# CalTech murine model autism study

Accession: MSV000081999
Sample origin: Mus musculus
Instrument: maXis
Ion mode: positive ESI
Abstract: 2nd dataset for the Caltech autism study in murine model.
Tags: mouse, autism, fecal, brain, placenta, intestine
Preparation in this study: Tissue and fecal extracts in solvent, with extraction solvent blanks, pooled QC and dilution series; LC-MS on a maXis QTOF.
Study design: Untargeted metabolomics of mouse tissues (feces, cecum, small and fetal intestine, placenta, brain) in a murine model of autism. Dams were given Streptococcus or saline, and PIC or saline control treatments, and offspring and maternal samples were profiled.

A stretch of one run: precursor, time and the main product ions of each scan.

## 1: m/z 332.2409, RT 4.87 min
big peaks (above 20% of base peak) at m/z 332.2419.
mid-size peaks (5-20%) at m/z 85.0268, 86.0327, 90.9723, 157.0549, 171.1404, 182.0975, 270.1119, 295.1894, 330.2256.

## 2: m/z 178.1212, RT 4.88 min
big peaks (above 20% of base peak) at m/z 178.1240.
mid-size peaks (5-20%) at m/z 112.0046, 116.9848, 119.0459, 140.0686, 154.0425, 157.0464, 164.0019.

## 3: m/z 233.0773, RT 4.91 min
big peaks (above 20% of base peak) at m/z 233.0778.
mid-size peaks (5-20%) at m/z 99.9849, 123.0811, 173.0518, 192.9590, 199.1128, 200.9825, 201.9997, 211.0196, 231.2529.

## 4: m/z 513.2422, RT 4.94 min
big peaks (above 20% of base peak) at m/z 235.1152, 237.1217, 265.1141, 513.2433.
mid-size peaks (5-20%) at m/z 84.0430, 136.0764, 266.1141, 471.2492, 492.0139, 511.2573.

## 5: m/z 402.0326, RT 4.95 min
big peaks (above 20% of base peak) at m/z 317.0687, 361.0044, 379.0160.
mid-size peaks (5-20%) at m/z 187.0063, 281.0521, 299.0521, 330.0291, 380.0180, 381.0223, 397.0233.

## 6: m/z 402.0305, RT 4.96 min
big peaks (above 20% of base peak) at m/z 281.0467, 361.0050, 379.0158, 380.0188.
mid-size peaks (5-20%) at m/z 160.9879, 299.0557, 352.9845, 362.0043, 363.0021, 400.2742.

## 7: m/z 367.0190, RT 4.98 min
big peaks (above 20% of base peak) at m/z 287.0665, 367.0218.
mid-size peaks (5-20%) at m/z 121.0792, 147.1193, 185.0696, 217.8192, 232.9504, 251.0730, 283.0195, 365.1870.

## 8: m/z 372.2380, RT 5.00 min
big peaks (above 20% of base peak) at m/z 372.2365.
mid-size peaks (5-20%) at m/z 85.0265, 151.0811, 236.9928, 239.1323, 251.1235, 309.0264, 342.0352, 361.0844, 364.1481.

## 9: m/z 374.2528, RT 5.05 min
big peaks (above 20% of base peak) at m/z 374.2524.
mid-size peaks (5-20%) at m/z 85.0260, 127.1109, 135.1160, 153.1276, 171.1393, 297.1746.
small peaks (below 5%) at m/z 312.9265, 323.0197, 364.8100.

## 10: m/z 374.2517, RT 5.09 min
big peaks (above 20% of base peak) at m/z 193.1196, 372.2404, 374.2569.
mid-size peaks (5-20%) at m/z 131.0890, 135.1137, 179.0624, 315.6675, 323.2221, 354.9359, 355.0789.

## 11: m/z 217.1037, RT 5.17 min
big peaks (above 20% of base peak) at m/z 217.1037.
mid-size peaks (5-20%) at m/z 98.9701, 148.9972, 154.1573, 160.9883, 164.9928, 174.0536, 174.9711, 205.0279, 211.0307.

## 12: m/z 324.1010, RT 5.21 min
big peaks (above 20% of base peak) at m/z 189.0300, 190.0340, 324.1016.
mid-size peaks (5-20%) at m/z 136.0745, 145.0615, 146.0603, 174.9896, 223.1476, 274.0322, 315.1240.

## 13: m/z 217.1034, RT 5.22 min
big peaks (above 20% of base peak) at m/z 217.1048.
mid-size peaks (5-20%) at m/z 98.9758, 115.0505, 132.9206, 142.0450, 144.1090, 176.0151, 176.9710, 195.0820, 205.0800.

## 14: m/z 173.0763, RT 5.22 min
big peaks (above 20% of base peak) at m/z 173.0766.
mid-size peaks (5-20%) at m/z 84.9584, 113.9455, 118.9791, 131.9279, 131.9997, 132.9519, 149.9354, 150.9786, 154.9624.

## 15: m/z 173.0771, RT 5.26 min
big peaks (above 20% of base peak) at m/z 150.0189, 173.0764.
mid-size peaks (5-20%) at m/z 101.0223, 130.0179, 131.9302, 131.9912, 146.0878, 149.0035, 155.9761, 157.9421.

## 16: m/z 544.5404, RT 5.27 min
big peaks (above 20% of base peak) at m/z 86.0973, 110.0692, 129.1015, 136.0746, 271.1031, 478.9413, 489.4995, 498.4908, 509.9970, 544.5417.

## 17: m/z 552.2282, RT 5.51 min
big peaks (above 20% of base peak) at m/z 534.2311, 552.2311.
mid-size peaks (5-20%) at m/z 120.0787, 325.2558, 500.2391, 506.2319, 526.9846, 527.4904, 532.2808, 536.2228.

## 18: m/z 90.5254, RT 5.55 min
big peaks (above 20% of base peak) at m/z 77.9989, 87.0031.
mid-size peaks (5-20%) at m/z 79.0170, 82.9914, 88.0005.

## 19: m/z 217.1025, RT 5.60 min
big peaks (above 20% of base peak) at m/z 217.1017.
mid-size peaks (5-20%) at m/z 98.9788, 114.0914, 121.0898, 128.9854, 139.9994, 155.9801, 181.1602, 197.0494, 197.9778.

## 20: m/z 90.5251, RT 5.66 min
big peaks (above 20% of base peak) at m/z 87.0027.
mid-size peaks (5-20%) at m/z 77.9946, 79.0126, 82.9794, 82.9995, 83.9958, 88.0035, 88.0226.

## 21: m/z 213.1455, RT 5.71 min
big peaks (above 20% of base peak) at m/z 213.1434.
mid-size peaks (5-20%) at m/z 125.9854, 132.9530, 137.1139, 143.9946, 156.0023, 164.0599, 184.0717, 195.1266, 196.0273.

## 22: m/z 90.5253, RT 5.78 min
big peaks (above 20% of base peak) at m/z 77.9987, 79.0197, 87.0037, 88.0186.
mid-size peaks (5-20%) at m/z 82.9955, 88.0037.

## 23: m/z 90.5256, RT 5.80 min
big peaks (above 20% of base peak) at m/z 87.0033.
mid-size peaks (5-20%) at m/z 79.0177, 82.9950, 88.0223.

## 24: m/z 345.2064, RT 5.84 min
big peaks (above 20% of base peak) at m/z 164.0711, 241.0730, 345.2028.
mid-size peaks (5-20%) at m/z 149.0224, 189.0193, 190.8850, 270.0406, 302.9840, 325.1634, 325.6641.

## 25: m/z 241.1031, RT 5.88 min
big peaks (above 20% of base peak) at m/z 241.1033.
mid-size peaks (5-20%) at m/z 95.0872, 98.9766, 101.0564, 102.0568, 127.9523, 140.0027, 177.0087, 195.0205, 216.9954.

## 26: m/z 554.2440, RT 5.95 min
big peaks (above 20% of base peak) at m/z 554.2430.
mid-size peaks (5-20%) at m/z 86.0967, 500.2034, 518.2162, 519.2167, 534.3198, 536.2427, 537.2266.
small peaks (below 5%) at m/z 501.2298, 552.3453.

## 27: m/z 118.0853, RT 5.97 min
big peaks (above 20% of base peak) at m/z 118.0841.
mid-size peaks (5-20%) at m/z 98.0181, 106.0202.

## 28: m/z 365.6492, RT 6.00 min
big peaks (above 20% of base peak) at m/z 275.1334, 287.1288, 305.1388.
mid-size peaks (5-20%) at m/z 234.1184, 235.1211, 236.1094, 245.1150, 264.1212, 266.1236, 287.3444.

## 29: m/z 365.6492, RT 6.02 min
big peaks (above 20% of base peak) at m/z 245.1187, 264.1254, 275.1274, 305.1395.
mid-size peaks (5-20%) at m/z 234.1121, 236.1194, 265.1324, 266.1265, 288.1400, 306.1385.

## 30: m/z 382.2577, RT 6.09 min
big peaks (above 20% of base peak) at m/z 382.2521.
mid-size peaks (5-20%) at m/z 85.0298, 93.0571, 161.1387, 215.9964, 300.7862, 307.8114, 321.1999, 363.1172, 373.6642.

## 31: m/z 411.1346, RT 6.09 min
big peaks (above 20% of base peak) at m/z 120.9718, 136.9695, 153.9989, 202.9241, 237.1407, 258.1141, 280.1460, 313.1493, 381.9713, 411.1379.

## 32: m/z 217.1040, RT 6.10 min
big peaks (above 20% of base peak) at m/z 217.1053.
mid-size peaks (5-20%) at m/z 98.9760, 102.0523, 132.9662, 133.9233, 158.0730, 174.9749, 194.9753, 195.0185, 204.0825.

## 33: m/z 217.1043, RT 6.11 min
big peaks (above 20% of base peak) at m/z 217.1043.
mid-size peaks (5-20%) at m/z 159.0071, 173.9838, 174.9546, 178.9860, 192.9985, 193.0230, 194.9779, 195.0675, 215.0914.

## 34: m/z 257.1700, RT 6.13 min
big peaks (above 20% of base peak) at m/z 173.9587, 257.1684.
mid-size peaks (5-20%) at m/z 107.9611, 145.0348, 154.1546, 155.1023, 155.9898, 159.1370, 185.9407, 225.9685.

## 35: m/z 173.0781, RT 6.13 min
big peaks (above 20% of base peak) at m/z 173.0771.
mid-size peaks (5-20%) at m/z 131.0131, 131.9274, 132.0024, 148.0186, 149.9360, 150.0154, 155.1431, 155.9709.

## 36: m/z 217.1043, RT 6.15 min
big peaks (above 20% of base peak) at m/z 217.1034.
mid-size peaks (5-20%) at m/z 133.9268, 153.9022, 170.9924, 173.0641, 177.0044, 182.0306, 192.9932, 194.9906, 195.0463.

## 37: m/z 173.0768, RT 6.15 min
big peaks (above 20% of base peak) at m/z 173.0759.
mid-size peaks (5-20%) at m/z 119.0863, 125.9653, 128.0404, 131.9285, 131.9535, 133.9290, 139.0079, 145.0963, 149.9428.

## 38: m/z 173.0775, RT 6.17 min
big peaks (above 20% of base peak) at m/z 131.9268, 150.0109, 173.0780.
mid-size peaks (5-20%) at m/z 132.0002, 133.9290, 137.9645, 148.9978, 149.9371, 161.0443, 169.9627.

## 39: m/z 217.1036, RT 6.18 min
big peaks (above 20% of base peak) at m/z 217.1056.
mid-size peaks (5-20%) at m/z 87.0779, 98.9740, 139.9982, 145.0668, 165.0522, 176.0241, 184.0641, 194.9865, 208.9962.

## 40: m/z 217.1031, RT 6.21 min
big peaks (above 20% of base peak) at m/z 217.1028.
mid-size peaks (5-20%) at m/z 140.9956, 151.9386, 158.0094, 169.9649, 176.9679, 177.0150, 193.0107, 198.9308, 200.0032.

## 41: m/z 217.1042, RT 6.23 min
big peaks (above 20% of base peak) at m/z 217.1047.
mid-size peaks (5-20%) at m/z 98.9759, 117.0651, 129.9876, 138.0618, 190.9724, 194.9365, 199.1825, 205.0421, 208.0947.

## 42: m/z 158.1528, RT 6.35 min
big peaks (above 20% of base peak) at m/z 98.9712, 116.9827, 133.0650, 158.1513.
mid-size peaks (5-20%) at m/z 94.0634, 100.9882, 104.0091, 115.9986, 135.9435.

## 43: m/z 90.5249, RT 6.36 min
big peaks (above 20% of base peak) at m/z 87.0049.
mid-size peaks (5-20%) at m/z 82.9957, 88.5219.

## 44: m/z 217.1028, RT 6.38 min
big peaks (above 20% of base peak) at m/z 217.1044.
mid-size peaks (5-20%) at m/z 121.1037, 131.0842, 149.0087, 150.0584, 152.9822, 174.9541, 174.9770, 191.0662, 199.1469.

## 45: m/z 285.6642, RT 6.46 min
big peaks (above 20% of base peak) at m/z 206.1156, 215.1204, 224.1193, 233.1267, 242.1326, 263.1525, 272.1553, 274.1630.
mid-size peaks (5-20%) at m/z 169.0753, 266.2780.

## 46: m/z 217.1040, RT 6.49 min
big peaks (above 20% of base peak) at m/z 217.1025.
mid-size peaks (5-20%) at m/z 117.9856, 135.9702, 138.0195, 140.0034, 174.9833, 175.9483, 176.0274, 211.9891, 214.1075.

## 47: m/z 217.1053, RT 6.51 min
big peaks (above 20% of base peak) at m/z 217.1038.
mid-size peaks (5-20%) at m/z 130.9996, 138.0967, 142.9565, 159.0007, 175.1065, 177.2077, 195.0452, 197.0698, 198.0987.

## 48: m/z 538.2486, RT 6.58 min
big peaks (above 20% of base peak) at m/z 538.2498.
mid-size peaks (5-20%) at m/z 269.1908, 379.2998, 442.4841, 498.4911, 502.2285, 518.3306, 520.2383, 521.2420, 536.3373.

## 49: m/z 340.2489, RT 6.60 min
big peaks (above 20% of base peak) at m/z 85.0272, 340.2500.
mid-size peaks (5-20%) at m/z 132.0121, 133.0114, 179.1339, 179.9830, 185.0831, 194.9593, 241.9617, 263.9415.

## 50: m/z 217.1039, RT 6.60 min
big peaks (above 20% of base peak) at m/z 217.1013.
mid-size peaks (5-20%) at m/z 114.9199, 125.0364, 126.0421, 142.9511, 176.9705, 192.9993, 196.0883, 202.1323, 204.9849.

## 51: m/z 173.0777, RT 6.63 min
big peaks (above 20% of base peak) at m/z 173.0778.
mid-size peaks (5-20%) at m/z 110.1051, 131.9508, 132.9455, 133.9279, 149.9383, 150.0122, 152.0433, 161.0441, 166.1368.

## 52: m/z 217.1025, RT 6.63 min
big peaks (above 20% of base peak) at m/z 156.9798, 217.1035.
mid-size peaks (5-20%) at m/z 133.9676, 139.0319, 145.0628, 166.9805, 176.0293, 191.0436, 195.0829, 206.2276.

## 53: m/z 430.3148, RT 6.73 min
big peaks (above 20% of base peak) at m/z 430.3128.
mid-size peaks (5-20%) at m/z 229.0542, 238.1181, 263.0490, 268.0401, 275.0858, 288.2236, 301.7747, 304.9432, 338.0800.

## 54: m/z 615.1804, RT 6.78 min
big peaks (above 20% of base peak) at m/z 556.1646, 615.1799.
mid-size peaks (5-20%) at m/z 497.1569, 557.1716.
small peaks (below 5%) at m/z 496.1424, 498.1548, 511.1649, 541.1509, 553.1955, 613.2177.

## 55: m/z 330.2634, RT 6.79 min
big peaks (above 20% of base peak) at m/z 85.0278, 330.2656.
mid-size peaks (5-20%) at m/z 144.1042, 169.1573, 238.1111, 271.1869, 298.1300, 328.1443.
small peaks (below 5%) at m/z 214.9228, 228.1184.

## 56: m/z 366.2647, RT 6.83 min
big peaks (above 20% of base peak) at m/z 366.2624.
mid-size peaks (5-20%) at m/z 85.0258, 121.0985, 125.0188, 163.1498, 205.0802, 266.0386, 281.1181, 312.8995, 347.1392.

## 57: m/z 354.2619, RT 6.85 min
big peaks (above 20% of base peak) at m/z 354.2585.
mid-size peaks (5-20%) at m/z 85.0257, 216.1011, 283.1429, 309.0999, 323.0133, 330.1025, 342.1036, 350.1699, 352.2271.

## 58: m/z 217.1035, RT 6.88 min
big peaks (above 20% of base peak) at m/z 217.1032.
mid-size peaks (5-20%) at m/z 84.9588, 98.9752, 134.9985, 161.9926, 166.0362, 175.0028, 185.0750, 192.9573, 193.0205.

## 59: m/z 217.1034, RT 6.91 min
big peaks (above 20% of base peak) at m/z 217.1043.
mid-size peaks (5-20%) at m/z 80.9458, 131.9841, 136.0126, 142.9511, 157.9140, 158.0101, 165.0075, 186.0221, 193.0093.

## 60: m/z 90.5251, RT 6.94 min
big peaks (above 20% of base peak) at m/z 87.0031.
mid-size peaks (5-20%) at m/z 79.0139, 88.0244.

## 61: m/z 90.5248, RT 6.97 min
big peaks (above 20% of base peak) at m/z 77.9988, 87.0032, 88.0226.
mid-size peaks (5-20%) at m/z 78.9972, 79.0148, 88.0032.

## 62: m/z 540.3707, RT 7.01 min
big peaks (above 20% of base peak) at m/z 184.0703, 255.2106, 498.4907, 507.5042, 520.3347, 522.3640, 524.2834, 537.3528, 538.3485, 540.3672.

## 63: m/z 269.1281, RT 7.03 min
big peaks (above 20% of base peak) at m/z 225.1005, 226.1093, 254.1007, 269.1299.
mid-size peaks (5-20%) at m/z 170.0820, 181.0894, 211.0846, 241.0930, 241.1340, 255.1091.

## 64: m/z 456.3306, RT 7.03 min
big peaks (above 20% of base peak) at m/z 456.3301.
mid-size peaks (5-20%) at m/z 81.0731, 98.1072, 277.2123, 281.2257, 300.1408, 372.2657, 402.9638, 404.4880, 437.2773.

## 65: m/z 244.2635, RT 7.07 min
big peaks (above 20% of base peak) at m/z 244.2644.
mid-size peaks (5-20%) at m/z 82.0620, 85.0995, 157.1021, 159.0104, 179.0030, 211.0604, 220.9984, 226.2460, 229.1005.

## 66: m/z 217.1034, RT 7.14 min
big peaks (above 20% of base peak) at m/z 217.1044.
mid-size peaks (5-20%) at m/z 132.9585, 133.9222, 134.9635, 151.9371, 158.0170, 171.0491, 174.9560, 192.9986, 196.0613.

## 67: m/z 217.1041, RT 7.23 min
big peaks (above 20% of base peak) at m/z 217.1026.
mid-size peaks (5-20%) at m/z 79.0523, 129.0675, 130.9991, 140.0025, 165.0088, 174.9596, 185.1003, 191.9668, 208.9559.

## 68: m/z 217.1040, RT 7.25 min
big peaks (above 20% of base peak) at m/z 217.1039.
mid-size peaks (5-20%) at m/z 98.9760, 111.1169, 133.9286, 146.9048, 158.0744, 158.9822, 160.9872, 195.0333, 205.0254.

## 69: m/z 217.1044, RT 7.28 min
big peaks (above 20% of base peak) at m/z 217.1052.
mid-size peaks (5-20%) at m/z 133.9278, 153.0383, 155.9770, 158.0494, 165.0711, 175.9473, 176.0986, 184.1156, 193.9709.

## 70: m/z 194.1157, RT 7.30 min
big peaks (above 20% of base peak) at m/z 194.1178.
mid-size peaks (5-20%) at m/z 106.9980, 129.0194, 135.0513, 139.9993, 149.0170, 167.0289, 168.9385, 183.0943, 191.0236.

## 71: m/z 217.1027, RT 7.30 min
big peaks (above 20% of base peak) at m/z 217.1021.
mid-size peaks (5-20%) at m/z 117.0679, 131.0064, 140.0013, 150.9785, 162.0065, 176.0017, 195.9981, 197.9684, 205.1550.

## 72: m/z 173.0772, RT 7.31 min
big peaks (above 20% of base peak) at m/z 173.0764.
mid-size peaks (5-20%) at m/z 97.9896, 121.0017, 131.9281, 132.0048, 133.0641, 149.9292, 161.0344, 163.9962, 166.9503.

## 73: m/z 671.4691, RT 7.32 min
big peaks (above 20% of base peak) at m/z 129.1004, 186.1214, 671.4716.
mid-size peaks (5-20%) at m/z 187.1244, 453.3496, 566.4166.
small peaks (below 5%) at m/z 130.1048, 540.2234, 551.9240, 668.2920.

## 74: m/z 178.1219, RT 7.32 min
big peaks (above 20% of base peak) at m/z 178.1195.
mid-size peaks (5-20%) at m/z 97.9862, 119.0438, 120.0538, 137.9191, 144.9975, 159.0105, 163.0431, 164.0035, 173.9974.

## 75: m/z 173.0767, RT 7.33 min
big peaks (above 20% of base peak) at m/z 173.0766.
mid-size peaks (5-20%) at m/z 79.9034, 117.0728, 129.0643, 131.9301, 142.9508, 149.9385, 150.0134, 162.0521, 167.9680.

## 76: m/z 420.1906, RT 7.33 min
big peaks (above 20% of base peak) at m/z 420.1900.
mid-size peaks (5-20%) at m/z 239.1116, 316.1579, 360.1635, 402.1876, 405.1656.
small peaks (below 5%) at m/z 359.1646, 361.1752, 377.1789, 403.1889.

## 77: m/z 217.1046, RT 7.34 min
big peaks (above 20% of base peak) at m/z 139.9972, 217.1034.
mid-size peaks (5-20%) at m/z 133.9311, 143.9525, 155.9772, 176.9707, 186.0692, 195.0081, 198.8535, 205.0822.

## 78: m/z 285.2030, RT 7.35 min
big peaks (above 20% of base peak) at m/z 268.2641, 285.2004.
mid-size peaks (5-20%) at m/z 148.0002, 161.0580, 269.2660.
small peaks (below 5%) at m/z 148.9893, 243.0071, 243.0859, 257.0673, 269.2402.

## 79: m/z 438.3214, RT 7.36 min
big peaks (above 20% of base peak) at m/z 438.3234.
mid-size peaks (5-20%) at m/z 112.0810, 132.0147, 184.0688, 193.0999, 209.0986, 347.0099, 367.9944, 395.1353, 436.3024.

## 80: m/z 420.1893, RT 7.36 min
big peaks (above 20% of base peak) at m/z 405.1690, 420.1912.
mid-size peaks (5-20%) at m/z 240.9704, 344.1406, 345.1449, 360.1188, 360.1680, 377.1707, 402.1879, 403.1833.

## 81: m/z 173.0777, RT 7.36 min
big peaks (above 20% of base peak) at m/z 132.0028, 173.0792.
mid-size peaks (5-20%) at m/z 120.9728, 131.9365, 144.0341, 149.0003, 149.0260, 149.9388, 155.9720, 162.0876.

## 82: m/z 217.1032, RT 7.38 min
big peaks (above 20% of base peak) at m/z 217.1043.
mid-size peaks (5-20%) at m/z 123.1182, 133.9295, 165.9618, 169.9855, 175.9129, 176.9554, 176.9839, 177.0153, 194.9819.

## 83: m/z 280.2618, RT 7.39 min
big peaks (above 20% of base peak) at m/z 280.2630.
mid-size peaks (5-20%) at m/z 222.0521, 231.0801, 232.8865, 235.0179, 235.9771, 239.0732, 244.0857, 250.2555, 262.2532.

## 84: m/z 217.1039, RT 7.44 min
big peaks (above 20% of base peak) at m/z 217.1035.
mid-size peaks (5-20%) at m/z 97.9908, 116.9902, 131.0036, 150.0446, 152.9682, 174.9518, 176.9727, 182.9732, 193.9899.

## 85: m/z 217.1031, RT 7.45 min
big peaks (above 20% of base peak) at m/z 217.1037.
mid-size peaks (5-20%) at m/z 85.0850, 92.8987, 98.9718, 117.9920, 134.8884, 158.0116, 174.9643, 184.9581, 195.1067.

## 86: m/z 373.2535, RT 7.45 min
big peaks (above 20% of base peak) at m/z 371.2983, 373.2548.
mid-size peaks (5-20%) at m/z 85.0275.
small peaks (below 5%) at m/z 145.1022, 239.9798, 286.3435, 310.9265, 311.2182, 313.2262, 325.1424.

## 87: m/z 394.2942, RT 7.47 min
big peaks (above 20% of base peak) at m/z 85.0291, 333.1918, 392.2697, 394.2981.
mid-size peaks (5-20%) at m/z 204.9704, 267.1461, 311.9435, 333.2121, 371.2673, 392.3110.

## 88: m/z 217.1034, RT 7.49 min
big peaks (above 20% of base peak) at m/z 217.1060.
mid-size peaks (5-20%) at m/z 79.0508, 133.9280, 147.0907, 157.0311, 161.1074, 174.9566, 192.9963, 195.1163, 201.0598.

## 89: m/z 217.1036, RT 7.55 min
big peaks (above 20% of base peak) at m/z 217.1030.
mid-size peaks (5-20%) at m/z 158.0116, 158.0858, 166.0410, 170.9785, 173.0268, 174.9991, 176.9887, 194.9854, 195.0350.

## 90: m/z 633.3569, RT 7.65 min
big peaks (above 20% of base peak) at m/z 633.3558.
mid-size peaks (5-20%) at m/z 104.1023, 129.1056, 148.0605, 163.0874, 329.0994, 377.8485, 485.0999, 605.3666, 630.9682.

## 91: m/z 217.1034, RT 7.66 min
big peaks (above 20% of base peak) at m/z 217.1032.
mid-size peaks (5-20%) at m/z 83.0183, 84.0450, 96.9110, 97.9900, 132.9607, 139.9963, 140.9961, 176.9751, 194.1010.

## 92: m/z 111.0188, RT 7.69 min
big peaks (above 20% of base peak) at m/z 77.9975, 78.9998, 82.9966, 87.0030, 98.0026.
mid-size peaks (5-20%) at m/z 98.0674, 100.0124, 100.0275, 106.0117, 109.0185.

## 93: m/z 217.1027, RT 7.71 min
big peaks (above 20% of base peak) at m/z 217.1018.
mid-size peaks (5-20%) at m/z 98.9744, 127.8291, 133.9291, 151.0417, 157.0354, 174.9885, 185.1069, 192.8972, 195.0363.

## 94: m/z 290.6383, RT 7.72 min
big peaks (above 20% of base peak) at m/z 86.0950, 104.1035, 125.0011, 136.9276, 181.0226, 184.0704, 210.0613, 216.0652, 240.1021, 280.0194.

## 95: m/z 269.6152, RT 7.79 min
big peaks (above 20% of base peak) at m/z 118.9205, 135.0822, 136.9308, 154.9396, 169.0521, 192.9558, 227.0700, 236.0892.
mid-size peaks (5-20%) at m/z 210.9641, 228.9769.

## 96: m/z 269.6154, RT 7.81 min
big peaks (above 20% of base peak) at m/z 118.9149, 136.9294, 154.9441, 172.9513, 178.0627, 190.9609, 192.9555, 236.0881, 268.1065.
mid-size peaks (5-20%) at m/z 228.0868.

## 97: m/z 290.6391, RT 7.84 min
big peaks (above 20% of base peak) at m/z 104.1043, 162.9466, 180.9556, 184.0722, 240.0980.
mid-size peaks (5-20%) at m/z 88.0352, 136.9291, 204.0420, 210.9684, 246.9864.

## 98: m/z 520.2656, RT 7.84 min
big peaks (above 20% of base peak) at m/z 104.1053, 184.0726, 518.3230.
mid-size peaks (5-20%) at m/z 124.9993, 258.1064, 335.2576, 520.2682.
small peaks (below 5%) at m/z 185.0782, 500.3125, 518.2540.

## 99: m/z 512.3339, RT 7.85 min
big peaks (above 20% of base peak) at m/z 104.1062, 184.0726, 512.3380.
mid-size peaks (5-20%) at m/z 125.0005, 142.0290, 191.0186, 457.2206, 494.3193, 503.7111, 509.3328.

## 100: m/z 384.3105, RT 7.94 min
big peaks (above 20% of base peak) at m/z 384.3133.
mid-size peaks (5-20%) at m/z 85.0282, 184.0726.
small peaks (below 5%) at m/z 83.0832, 125.0035, 136.0627, 144.1009, 157.0452, 292.2404, 365.3168.

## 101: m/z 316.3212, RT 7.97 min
big peaks (above 20% of base peak) at m/z 316.3175.
mid-size peaks (5-20%) at m/z 85.0286, 130.9999, 273.7182, 298.3104, 299.1902.
small peaks (below 5%) at m/z 149.0634, 159.9062, 163.0148, 241.0737.

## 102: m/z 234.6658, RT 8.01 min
big peaks (above 20% of base peak) at m/z 111.0512, 127.0312, 186.1054, 230.0938.
mid-size peaks (5-20%) at m/z 96.0875, 128.0352, 153.9373, 231.1179, 233.0764, 233.1166.

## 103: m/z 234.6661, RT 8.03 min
big peaks (above 20% of base peak) at m/z 81.0687, 95.0863, 127.0319, 129.0273, 153.0502, 154.0166, 186.1060, 207.1459, 230.0950, 231.1011.

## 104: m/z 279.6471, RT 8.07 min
big peaks (above 20% of base peak) at m/z 86.0950, 112.9911, 118.9206, 124.9978, 166.0600, 184.0739, 210.9631, 240.0976.
mid-size peaks (5-20%) at m/z 104.1052, 271.1441.

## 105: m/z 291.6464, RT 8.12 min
big peaks (above 20% of base peak) at m/z 83.0854, 86.0978, 91.0499, 93.0685, 106.0480, 124.9984, 156.9930, 184.0720, 210.9624, 240.0913.

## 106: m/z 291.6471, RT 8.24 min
big peaks (above 20% of base peak) at m/z 95.0825, 104.1075, 136.9266, 154.9395, 162.9398, 184.0725, 210.9639, 240.0966, 241.1035, 283.1440.

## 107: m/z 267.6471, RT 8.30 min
big peaks (above 20% of base peak) at m/z 184.0718, 240.0948.
mid-size peaks (5-20%) at m/z 118.9189, 136.9266, 162.9460, 166.0648, 181.0276, 184.8835, 241.1045, 249.1411.

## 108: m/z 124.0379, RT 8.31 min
big peaks (above 20% of base peak) at m/z 124.0378.
small peaks (below 5%) at m/z 78.0335, 80.0514, 113.9637, 115.9638.

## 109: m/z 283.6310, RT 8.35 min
big peaks (above 20% of base peak) at m/z 118.9189, 136.9285, 154.9410, 172.9548, 192.9540, 210.9689, 228.9745, 246.9847.
mid-size peaks (5-20%) at m/z 135.0031, 237.0974.

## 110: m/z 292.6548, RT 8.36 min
big peaks (above 20% of base peak) at m/z 131.0821, 135.1133, 140.0277, 154.9402, 162.9448, 184.0706, 213.9607, 239.8990, 240.0997, 264.8785.

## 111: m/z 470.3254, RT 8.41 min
big peaks (above 20% of base peak) at m/z 85.0276, 468.3677, 470.3262.
mid-size peaks (5-20%) at m/z 145.0474.
small peaks (below 5%) at m/z 86.0310, 91.0530, 93.0710, 131.0845, 144.1017, 145.1036.

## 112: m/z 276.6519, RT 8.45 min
big peaks (above 20% of base peak) at m/z 97.0686, 104.1033, 156.0159, 158.0356, 164.9847, 180.9565, 184.0707, 237.9854, 256.0059, 256.0243.

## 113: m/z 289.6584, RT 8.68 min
big peaks (above 20% of base peak) at m/z 93.0692, 97.0981, 149.1303, 184.0723, 189.9906, 240.0980, 241.0978, 255.9992, 279.1146, 288.1480.

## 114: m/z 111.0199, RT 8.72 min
big peaks (above 20% of base peak) at m/z 78.9980, 87.0030, 88.0042, 97.0085, 100.0121.
mid-size peaks (5-20%) at m/z 79.9966, 82.9996, 89.0018, 91.0066, 106.0120.

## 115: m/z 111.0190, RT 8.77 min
big peaks (above 20% of base peak) at m/z 77.9982, 78.9991, 82.9951, 83.9985, 87.0034, 88.0038, 96.0075, 97.0080, 99.0099, 99.9469.

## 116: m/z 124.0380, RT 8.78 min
big peaks (above 20% of base peak) at m/z 124.0379.
small peaks (below 5%) at m/z 79.0402, 80.0474, 106.0258, 117.9609.

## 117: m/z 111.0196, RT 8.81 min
big peaks (above 20% of base peak) at m/z 87.0030, 88.0031, 97.0100, 98.0002, 100.0134.
mid-size peaks (5-20%) at m/z 77.9980, 79.0019, 83.9979, 93.0006, 100.1005.

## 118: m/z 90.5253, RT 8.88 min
big peaks (above 20% of base peak) at m/z 77.9989, 87.0038.
mid-size peaks (5-20%) at m/z 78.9986, 79.0180, 88.0056, 88.0218, 89.0036.
